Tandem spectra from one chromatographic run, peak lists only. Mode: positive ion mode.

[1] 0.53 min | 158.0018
125.0016:1.000;
106.9912:0.452;
97.0069:0.383;
78.9966:0.088;
148.0173:0.054

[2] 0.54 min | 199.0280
125.0017:1.000;
158.0018:0.473;
176.0121:0.365;
106.9912:0.340;
97.0070:0.169;
148.0173:0.054

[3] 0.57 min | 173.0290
150.0132:1.000;
122.0184:0.537;
132.0027:0.133;
99.0026:0.102;
173.0288:0.045

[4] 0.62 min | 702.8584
226.9500:1.000;
158.9630:0.486;
90.9760:0.390;
362.9239:0.214;
430.9108:0.067;
294.9369:0.058

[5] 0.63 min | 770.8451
226.9500:1.000;
158.9630:0.438;
90.9760:0.322;
362.9240:0.245;
430.9109:0.125;
294.9368:0.049

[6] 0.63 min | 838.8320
226.9501:1.000;
158.9631:0.423;
362.9240:0.286;
90.9760:0.264;
430.9111:0.241;
294.9368:0.055

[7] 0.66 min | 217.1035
217.1032:1.000;
80.9475:0.108;
90.9761:0.032;
199.1505:0.006

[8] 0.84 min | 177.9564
172.9511:1.000;
119.0483:0.552;
154.9415:0.160;
91.0537:0.157;
118.8794:0.131;
88.0211:0.060;
113.9629:0.059;
136.9301:0.055;
131.9730:0.051

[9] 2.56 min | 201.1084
114.0542:1.000;
201.1082:0.222;
128.9498:0.048;
146.9604:0.046;
147.9621:0.043

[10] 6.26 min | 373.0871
373.0879:1.000;
152.1062:0.174;
169.1325:0.144;
100.1114:0.134;
210.1475:0.128;
305.2567:0.113;
85.0645:0.109;
167.1049:0.099;
95.0485:0.098;
99.0434:0.095;
149.0951:0.094;
93.0694:0.090;
117.0542:0.086;
133.1005:0.079;
182.1529:0.079;
135.0797:0.075;
81.0697:0.075;
159.0645:0.073;
107.0852:0.072;
95.0851:0.070;
119.0852:0.065;
145.1006:0.062;
121.1008:0.061;
109.1008:0.061;
84.0805:0.060;
185.1162:0.060;
105.0696:0.060;
111.0437:0.059;
131.0850:0.059;
147.1161:0.058;
110.0597:0.058;
319.2251:0.056;
83.0489:0.055;
355.2454:0.054;
326.2795:0.053;
163.1111:0.052

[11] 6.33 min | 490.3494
430.3289:1.000;
490.3546:0.626;
273.2196:0.368;
412.3185:0.239;
383.2920:0.229;
161.1314:0.138;
255.2092:0.137;
110.0958:0.097;
472.3486:0.075;
121.0641:0.054;
161.0952:0.047;
100.0750:0.044

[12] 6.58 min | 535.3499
535.3459:1.000;
491.3602:0.788;
473.3500:0.647;
245.1758:0.199;
322.2511:0.144;
202.1576:0.112;
217.1813:0.083;
216.1734:0.075;
214.1577:0.062;
230.1527:0.061;
477.2996:0.057;
517.3416:0.046;
503.3159:0.043;
254.1888:0.037;
226.1576:0.033;
227.1652:0.032

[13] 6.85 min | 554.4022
554.4103:1.000;
536.3924:0.232;
518.3812:0.207;
156.1011:0.128;
312.2152:0.119;
184.2048:0.118;
444.3447:0.089;
95.0850:0.088;
462.3542:0.088;
500.3706:0.075;
238.1785:0.071;
480.3652:0.060;
360.3094:0.056;
294.2050:0.050;
316.2823:0.040;
404.3370:0.038;
107.0849:0.036;
147.1161:0.035;
122.0954:0.034;
119.0848:0.034;
284.2220:0.033;
93.0695:0.031;
133.1002:0.030;
110.0957:0.029;
109.1006:0.028;
138.0904:0.028;
102.0541:0.027;
121.1005:0.027;
272.2582:0.025;
105.0696:0.025;
81.0698:0.025;
228.2318:0.024;
89.0593:0.024;
95.0490:0.024;
112.0754:0.023;
159.1163:0.023

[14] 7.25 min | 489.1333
489.1339:1.000;
109.1003:0.116;
107.0849:0.113;
81.0696:0.108;
121.1003:0.105;
95.0848:0.086;
95.0487:0.084;
119.0846:0.080;
93.0695:0.077;
105.0693:0.072;
125.0955:0.070;
149.0955:0.070;
309.2591:0.069;
147.1157:0.067;
159.1159:0.067;
85.0644:0.066;
133.1002:0.065;
159.0642:0.063;
97.0642:0.057;
145.1001:0.056;
123.0796:0.050;
111.0798:0.050;
83.0486:0.049;
135.0797:0.049;
109.0642:0.049;
161.0951:0.046;
429.1123:0.045;
79.0540:0.045;
173.0948:0.044;
123.1162:0.044;
173.1317:0.044;
147.0795:0.043;
157.1006:0.042;
171.1157:0.040;
137.0953:0.040;
185.1313:0.040

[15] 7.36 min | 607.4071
607.4097:1.000;
214.1577:0.262;
229.1812:0.117;
589.3992:0.085;
256.2043:0.080;
215.1654:0.043;
324.2663:0.039;
461.3500:0.030;
228.1735:0.026;
200.1422:0.019;
216.1730:0.017;
284.2350:0.014;
535.3045:0.014;
230.1883:0.013;
270.2213:0.013

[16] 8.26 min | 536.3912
536.3945:1.000;
500.3706:0.864;
518.3815:0.567;
482.3599:0.383;
159.0644:0.231;
98.0958:0.079;
156.1014:0.068;
117.0538:0.067;
456.3074:0.065;
95.0850:0.056;
206.1528:0.048;
93.0695:0.044;
139.0742:0.041;
81.0694:0.040;
109.1005:0.040;
107.0848:0.039;
119.0852:0.038;
145.1009:0.037;
121.1008:0.036;
123.0799:0.035

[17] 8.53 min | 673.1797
527.2944:1.000;
591.2560:0.253;
427.2425:0.243;
483.3052:0.080;
209.0771:0.070;
529.3009:0.070;
309.1283:0.054;
443.2018:0.049

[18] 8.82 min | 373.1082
214.9519:1.000;
327.0764:0.401;
196.9413:0.280;
232.9624:0.136;
345.0868:0.093;
237.9678:0.081;
350.0922:0.069

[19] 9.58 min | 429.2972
109.1005:1.000;
107.0849:0.840;
95.0849:0.838;
81.0695:0.796;
429.3013:0.669;
133.1003:0.659;
93.0693:0.648;
411.2835:0.636;
121.1004:0.596;
393.2736:0.592;
123.1160:0.552;
159.1157:0.541;
145.1003:0.532;
105.0693:0.500;
147.1158:0.498;
83.0851:0.467;
119.0848:0.452;
135.1160:0.436;
173.0950:0.416;
131.0847:0.409;
149.1315:0.399;
127.1109:0.395;
111.0798:0.394;
157.1003:0.393;
161.0952:0.352;
171.1158:0.352;
123.0797:0.327;
197.1312:0.318;
173.1314:0.308;
161.1314:0.292;
109.0641:0.291;
185.1312:0.290;
175.1109:0.280;
85.0644:0.271;
97.0643:0.260;
79.0539:0.257

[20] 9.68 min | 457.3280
95.0849:1.000;
81.0695:0.968;
109.1004:0.864;
107.0848:0.687;
439.3178:0.629;
121.1003:0.584;
123.1160:0.583;
119.0847:0.529;
83.0851:0.505;
145.1002:0.477;
93.0693:0.475;
135.1158:0.429;
133.1003:0.425;
105.0691:0.414;
159.1158:0.396;
421.3107:0.383;
137.1315:0.381;
109.0640:0.371;
147.1158:0.363;
97.1006:0.352;
173.0949:0.339;
157.1002:0.309;
161.1314:0.308;
125.0953:0.307;
331.1132:0.297;
173.1313:0.269;
171.1156:0.268;
149.1317:0.261;
97.0642:0.256;
143.0846:0.256;
131.0846:0.246;
185.1311:0.245;
161.0952:0.244;
111.0796:0.242;
137.0952:0.240;
175.1108:0.238

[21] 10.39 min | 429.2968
429.3014:1.000;
109.1005:0.263;
95.0849:0.262;
81.0695:0.259;
107.0848:0.212;
121.1004:0.174;
123.1160:0.172;
133.1003:0.168;
83.0851:0.166;
411.2859:0.158;
119.0847:0.142;
93.0693:0.134;
145.1003:0.133;
147.1158:0.128;
105.0693:0.126;
383.2925:0.121;
159.1158:0.108;
271.1674:0.102;
393.2745:0.097;
135.1160:0.095;
149.0954:0.091;
411.3259:0.091;
171.1155:0.086;
149.0224:0.084;
97.1007:0.084;
149.1315:0.083;
125.0953:0.081;
157.1003:0.080;
109.0642:0.079;
131.0844:0.076;
173.1314:0.075;
161.1314:0.073;
85.0643:0.072;
161.0951:0.071;
135.0796:0.071;
185.1315:0.070

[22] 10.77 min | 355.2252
355.2259:1.000;
243.1009:0.689;
130.9764:0.093;
184.0879:0.035

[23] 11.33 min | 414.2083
414.2083:1.000;
302.0836:0.447;
212.1067:0.301;
225.0905:0.034;
156.1372:0.023;
112.9661:0.018

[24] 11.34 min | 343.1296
343.1302:1.000;
326.3114:0.076;
95.0851:0.056;
135.0798:0.056;
107.0852:0.050;
81.0696:0.049;
145.0993:0.047;
283.1498:0.041;
157.1007:0.038;
83.0854:0.038;
313.1583:0.036;
133.1003:0.032;
325.2151:0.032;
109.1008:0.031;
143.0847:0.030;
97.1006:0.030;
123.1157:0.029;
302.1421:0.029;
135.1158:0.029;
121.1009:0.028;
137.1320:0.027;
171.1157:0.026;
211.1469:0.026;
109.0643:0.023;
129.0545:0.020

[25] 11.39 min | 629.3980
629.3978:1.000;
91.0569:0.280;
356.0685:0.225;
355.0680:0.160;
285.0080:0.146;
223.0624:0.133;
585.4088:0.129;
286.0085:0.126;
299.0602:0.109;
300.0605:0.105;
225.0417:0.100;
177.0874:0.098;
401.2641:0.081;
360.0271:0.080;
372.0992:0.069;
224.0638:0.068;
361.2329:0.064;
567.3995:0.062;
275.1597:0.060;
167.0547:0.053;
226.0417:0.050;
359.0259:0.048;
371.1000:0.039;
343.2238:0.035;
268.9764:0.034;
114.0724:0.034;
430.0879:0.034;
374.0791:0.032;
304.0183:0.027;
373.0789:0.027;
303.0182:0.027;
92.0562:0.025;
269.9766:0.024;
315.2278:0.017;
227.0209:0.015;
333.2385:0.015

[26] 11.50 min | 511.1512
172.1144:1.000;
358.0005:0.693;
116.0521:0.477;
470.1245:0.205;
399.0265:0.122;
313.1430:0.057

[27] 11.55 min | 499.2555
481.2450:1.000;
90.9762:0.112;
226.9507:0.102;
158.9631:0.091;
425.1825:0.063

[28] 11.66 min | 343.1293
343.1297:1.000;
313.1607:0.036;
283.1507:0.031;
302.1411:0.021;
81.0696:0.021;
302.0761:0.020;
109.1002:0.017;
253.1396:0.017;
97.1003:0.014;
95.0851:0.014;
172.9585:0.012;
128.8493:0.012

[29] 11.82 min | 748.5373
705.4964:1.000;
327.0762:0.439;
579.3569:0.374;
453.2160:0.257;
748.5477:0.187;
85.1007:0.095

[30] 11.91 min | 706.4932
495.2631:1.000;
439.2007:0.554;
607.3875:0.507;
551.3253:0.485;
663.4504:0.340;
383.1386:0.336;
706.4889:0.199;
327.0763:0.183;
580.3600:0.042

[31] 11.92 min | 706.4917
495.2628:1.000;
439.2006:0.546;
551.3249:0.490;
607.3873:0.485;
663.4496:0.329;
383.1382:0.290;
327.0756:0.127;
706.4847:0.116

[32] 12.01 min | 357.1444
297.0925:1.000;
327.1757:0.472;
357.1461:0.404;
159.0644:0.222;
237.0725:0.105;
185.1524:0.056;
297.1647:0.055

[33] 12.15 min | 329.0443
249.0880:1.000;
329.0444:0.751;
136.9634:0.507;
216.9196:0.139

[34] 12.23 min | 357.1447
357.1455:1.000;
297.0927:0.872;
327.1755:0.227;
159.0642:0.184;
316.1023:0.083;
237.0715:0.083;
297.1649:0.042

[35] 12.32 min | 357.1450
357.1460:1.000;
297.0929:0.923;
327.1759:0.274;
159.0643:0.272;
316.1026:0.100;
237.0721:0.093;
297.1655:0.050

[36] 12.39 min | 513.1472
365.2042:1.000;
401.1709:0.538;
445.1602:0.382;
321.2146:0.082;
142.9377:0.079

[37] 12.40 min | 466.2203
325.2119:1.000;
343.2224:0.340;
357.1451:0.239;
299.2327:0.043

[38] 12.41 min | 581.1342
365.2041:1.000;
401.1709:0.569;
445.1602:0.481;
321.2143:0.111;
467.1422:0.104;
142.9377:0.098;
540.3268:0.077;
164.9195:0.067

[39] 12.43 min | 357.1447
297.0927:1.000;
357.1458:0.879;
159.0643:0.271;
327.1758:0.219;
237.0723:0.096;
316.1005:0.092

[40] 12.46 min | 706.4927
495.2632:1.000;
607.3882:0.513;
439.2008:0.513;
551.3260:0.486;
663.4508:0.334;
383.1391:0.266;
706.4912:0.220;
327.0759:0.197;
580.3591:0.070

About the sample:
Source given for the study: environmental samples
Mass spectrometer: Q Exactive
Preparation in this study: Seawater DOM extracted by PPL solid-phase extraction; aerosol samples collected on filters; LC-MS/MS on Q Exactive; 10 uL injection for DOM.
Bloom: 2
Time: time point A
Material: sea spray aerosol
Setting: BEAST 2018 mesocosm experiment
Title: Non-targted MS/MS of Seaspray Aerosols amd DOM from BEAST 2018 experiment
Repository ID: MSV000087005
